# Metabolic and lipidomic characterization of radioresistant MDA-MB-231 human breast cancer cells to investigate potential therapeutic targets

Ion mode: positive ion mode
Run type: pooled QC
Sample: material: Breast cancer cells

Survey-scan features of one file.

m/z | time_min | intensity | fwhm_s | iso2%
803.1 | 0.63 | 1.1e5 | 5 | -
578.5 | 0.63 | 4.3e4 | 6 | -
610.1 | 0.63 | 4.0e4 | 6 | -
732.7 | 0.63 | 4.0e4 | 1 | -
1010.7 | 0.64 | 7.5e4 | 2 | -
563.1 | 0.64 | 5.2e4 | 4 | -
761.5 | 0.64 | 6.5e4 | 8 | -
800.5 | 0.64 | 5.9e4 | 9 | -
819.5 | 0.64 | 4.0e4 | 1 | -
760.6 | 0.65 | 1.1e5 | 10 | -
787.9 | 0.65 | 1.1e5 | 11 | -
610.9 | 0.65 | 4.0e4 | 8 | -
801.6 | 0.65 | 4.5e4 | 1 | -
1012.5 | 0.66 | 1.0e5 | 6 | -
786.8 | 0.66 | 1.4e5 | 18 | -
801.3 | 0.66 | 7.2e4 | 9 | -
804.3 | 0.66 | 5.6e4 | 2 | -
746.6 | 0.66 | 4.0e4 | 5 | -
1009.4 | 0.66 | 4.1e4 | 14 | -
803.6 | 0.66 | 7.4e4 | 4 | -
817.2 | 0.67 | 3.9e4 | 12 | -
1013.1 | 0.67 | 5.2e4 | 6 | -
732.5 | 0.67 | 5.1e4 | 2 | -
803.4 | 0.67 | 7.0e4 | 1 | -
785.4 | 0.67 | 4.4e4 | 10 | -
819.1 | 0.68 | 7.6e4 | 16 | -
595.1 | 0.68 | 4.3e4 | 2 | -
758.6 | 0.68 | 4.2e4 | 5 | -
507.6 | 0.68 | 6.1e4 | 3 | -
762.0 | 0.68 | 4.1e4 | 1 | -
1011.3 | 0.68 | 1.3e5 | 11 | -
802.8 | 0.68 | 9.4e4 | 9 | -
595.0 | 0.68 | 4.7e4 | 7 | -
758.6 | 0.69 | 4.0e4 | 3 | -
787.2 | 0.69 | 1.2e5 | 6 | -
804.2 | 0.69 | 5.3e4 | 3 | -
800.8 | 0.69 | 7.5e4 | 13 | -
787.9 | 0.69 | 9.2e4 | 10 | -
720.4 | 0.70 | 4.1e4 | 2 | -
761.6 | 0.70 | 6.0e4 | 2 | -
760.0 | 0.70 | 4.8e4 | 1 | -
787.3 | 0.71 | 1.3e5 | 4 | -
1010.9 | 0.71 | 9.3e4 | 3 | -
819.7 | 0.71 | 3.9e4 | 4 | -
507.6 | 0.72 | 6.4e4 | 4 | -
1010.5 | 0.72 | 4.8e4 | 2 | -
720.4 | 0.72 | 4.4e4 | 3 | -
578.8 | 0.72 | 4.0e4 | 16 | -
761.5 | 0.73 | 6.6e4 | 3 | -
1013.4 | 0.73 | 5.9e4 | 10 | -
594.9 | 0.73 | 4.1e4 | 7 | -
785.0 | 0.73 | 3.9e4 | 11 | -
594.5 | 0.73 | 4.3e4 | 3 | -
508.0 | 0.73 | 3.9e4 | 1 | -
732.5 | 0.73 | 5.3e4 | 6 | -
610.9 | 0.73 | 4.1e4 | 9 | -
803.0 | 0.73 | 9.0e4 | 2 | -
563.2 | 0.73 | 4.4e4 | 6 | -
802.5 | 0.74 | 8.7e4 | 11 | -
1011.5 | 0.74 | 1.3e5 | 2 | -
720.5 | 0.74 | 4.4e4 | 3 | -
819.1 | 0.74 | 5.7e4 | 3 | -
1010.4 | 0.74 | 4.9e4 | 5 | -
506.7 | 0.75 | 1.3e5 | 1 | -
803.1 | 0.75 | 9.9e4 | 13 | -
785.9 | 0.75 | 4.3e4 | 2 | -
788.1 | 0.75 | 8.1e4 | 7 | -
732.5 | 0.75 | 5.1e4 | 5 | -
610.7 | 0.75 | 5.0e4 | 2 | -
761.7 | 0.75 | 5.0e4 | 2 | -
819.9 | 0.75 | 4.2e4 | 2 | -
818.3 | 0.76 | 3.7e4 | 1 | -
563.1 | 0.76 | 4.7e4 | 4 | -
819.3 | 0.77 | 5.9e4 | 8 | -
802.9 | 0.77 | 8.0e4 | 2 | -
803.8 | 0.77 | 7.8e4 | 7 | -
608.7 | 0.78 | 4.0e4 | 10 | -
1012.1 | 0.78 | 8.9e4 | 5 | -
801.0 | 0.78 | 7.9e4 | 6 | -
789.2 | 0.78 | 4.8e4 | 10 | -
720.3 | 0.78 | 4.3e4 | 3 | -
785.9 | 0.78 | 3.9e4 | 6 | -
786.3 | 0.78 | 8.4e4 | 1 | -
761.4 | 0.78 | 6.3e4 | 3 | -
506.6 | 0.79 | 1.6e5 | 29 | -
1011.4 | 0.79 | 1.4e5 | 4 | -
1010.9 | 0.79 | 1.1e5 | 3 | -
1013.6 | 0.79 | 5.0e4 | 6 | -
758.6 | 0.79 | 5.0e4 | 1 | -
786.8 | 0.79 | 1.3e5 | 12 | -
732.6 | 0.79 | 5.9e4 | 5 | -
1010.5 | 0.79 | 4.6e4 | 4 | -
819.2 | 0.79 | 6.1e4 | 2 | -
760.1 | 0.79 | 6.1e4 | 2 | -
804.0 | 0.79 | 5.7e4 | 4 | -
507.6 | 0.79 | 6.3e4 | 3 | -
818.3 | 0.79 | 5.2e4 | 1 | -
787.3 | 0.79 | 1.3e5 | 7 | -
608.9 | 0.79 | 3.8e4 | 7 | -
1012.7 | 0.80 | 7.7e4 | 2 | -
760.9 | 0.80 | 7.7e4 | 2 | -
563.2 | 0.80 | 4.3e4 | 5 | -
788.6 | 0.80 | 6.9e4 | 10 | -
761.6 | 0.80 | 4.4e4 | 1 | -
818.8 | 0.81 | 5.7e4 | 5 | -
758.5 | 0.81 | 3.8e4 | 4 | -
1013.7 | 0.81 | 4.0e4 | 2 | -
820.0 | 0.82 | 3.7e4 | 8 | -
760.6 | 0.82 | 1.1e5 | 10 | -
802.6 | 0.82 | 7.4e4 | 2 | -
801.5 | 0.82 | 5.9e4 | 8 | -
563.3 | 0.82 | 4.2e4 | 3 | -
786.9 | 0.83 | 1.1e5 | 4 | -
803.4 | 0.83 | 7.9e4 | 2 | -
761.4 | 0.83 | 5.1e4 | 3 | -
594.8 | 0.83 | 4.6e4 | 8 | -
788.8 | 0.83 | 4.3e4 | 1 | -
720.5 | 0.83 | 4.3e4 | 4 | -
578.8 | 0.84 | 4.3e4 | 9 | -
732.6 | 0.85 | 5.8e4 | 2 | -
610.8 | 0.85 | 3.9e4 | 4 | -
784.5 | 0.85 | 3.9e4 | 4 | -
802.0 | 0.85 | 6.5e4 | 5 | -
1011.1 | 0.85 | 1.2e5 | 4 | -
819.1 | 0.86 | 5.6e4 | 2 | -
761.8 | 0.86 | 3.9e4 | 1 | -
1013.3 | 0.86 | 5.3e4 | 2 | -
803.5 | 0.87 | 7.5e4 | 2 | -
1060.2 | 0.87 | 4.1e4 | 1 | -
820.2 | 0.87 | 3.8e4 | 10 | -
507.6 | 0.87 | 6.2e4 | 6 | -
1013.0 | 0.88 | 5.5e4 | 4 | -
761.7 | 0.89 | 4.6e4 | 1 | -
802.9 | 0.89 | 1.1e5 | 14 | -
1009.4 | 0.89 | 3.8e4 | 6 | -
785.7 | 0.89 | 3.8e4 | 6 | -
1011.4 | 0.89 | 1.5e5 | 5 | -
760.5 | 0.89 | 9.7e4 | 7 | -
819.5 | 0.89 | 4.2e4 | 1 | -
802.7 | 0.89 | 8.8e4 | 3 | -
1013.4 | 0.89 | 6.3e4 | 3 | -
800.9 | 0.90 | 7.1e4 | 3 | -
818.9 | 0.90 | 7.1e4 | 7 | -
1012.0 | 0.90 | 1.0e5 | 6 | -
1008.9 | 0.90 | 4.7e4 | 1 | -
818.4 | 0.90 | 4.4e4 | 5 | -
1012.4 | 0.90 | 9.3e4 | 4 | -
819.1 | 0.90 | 6.3e4 | 7 | -
802.2 | 0.90 | 6.2e4 | 6 | -
820.0 | 0.90 | 5.6e4 | 10 | -
801.1 | 0.91 | 7.1e4 | 8 | -
761.3 | 0.91 | 6.1e4 | 12 | -
1010.8 | 0.91 | 9.1e4 | 1 | -
819.9 | 0.91 | 4.3e4 | 5 | -
803.1 | 0.91 | 9.5e4 | 5 | -
610.9 | 0.91 | 4.3e4 | 5 | -
563.1 | 0.92 | 5.2e4 | 2 | -
787.5 | 0.92 | 1.0e5 | 3 | -
804.4 | 0.92 | 5.5e4 | 6 | -
594.8 | 0.92 | 3.9e4 | 5 | -
732.7 | 0.92 | 4.5e4 | 1 | -
800.2 | 0.92 | 4.3e4 | 2 | -
801.1 | 0.93 | 8.0e4 | 7 | -
507.7 | 0.93 | 4.7e4 | 1 | -
758.7 | 0.93 | 4.4e4 | 5 | -
578.5 | 0.93 | 4.0e4 | 6 | -
1011.4 | 0.93 | 1.2e5 | 5 | -
720.3 | 0.94 | 4.0e4 | 7 | -
1013.4 | 0.94 | 5.2e4 | 6 | -
787.1 | 0.94 | 1.2e5 | 4 | -
761.5 | 0.94 | 6.0e4 | 9 | 20
1013.0 | 0.94 | 5.0e4 | 1 | -
787.1 | 0.95 | 1.2e5 | 3 | -
785.9 | 0.95 | 4.9e4 | 2 | -
786.5 | 0.95 | 1.0e5 | 3 | -
818.5 | 0.95 | 4.4e4 | 3 | -
818.7 | 0.96 | 5.4e4 | 3 | -
819.2 | 0.96 | 5.6e4 | 6 | -
720.6 | 0.96 | 4.7e4 | 2 | -
787.7 | 0.96 | 1.1e5 | 7 | -
610.7 | 0.96 | 3.8e4 | 6 | -
1011.9 | 0.96 | 7.5e4 | 3 | -
786.7 | 0.96 | 1.3e5 | 7 | -
732.7 | 0.96 | 5.3e4 | 2 | -
758.4 | 0.96 | 4.3e4 | 4 | -
578.6 | 0.96 | 3.8e4 | 10 | -
786.0 | 0.97 | 4.7e4 | 2 | -
720.5 | 0.97 | 4.2e4 | 6 | -
760.8 | 0.97 | 8.1e4 | 1 | -
820.4 | 0.97 | 3.8e4 | 2 | -
819.7 | 0.97 | 3.7e4 | 3 | -
1012.4 | 0.97 | 9.7e4 | 13 | -
800.7 | 0.97 | 6.1e4 | 4 | -
563.2 | 0.98 | 5.2e4 | 14 | -
1010.5 | 0.98 | 4.3e4 | 3 | -
804.3 | 0.98 | 5.7e4 | 2 | -
802.1 | 0.98 | 7.5e4 | 4 | -
800.3 | 0.99 | 4.0e4 | 4 | -
595.0 | 0.99 | 4.6e4 | 7 | -
1010.6 | 0.99 | 4.2e4 | 1 | -
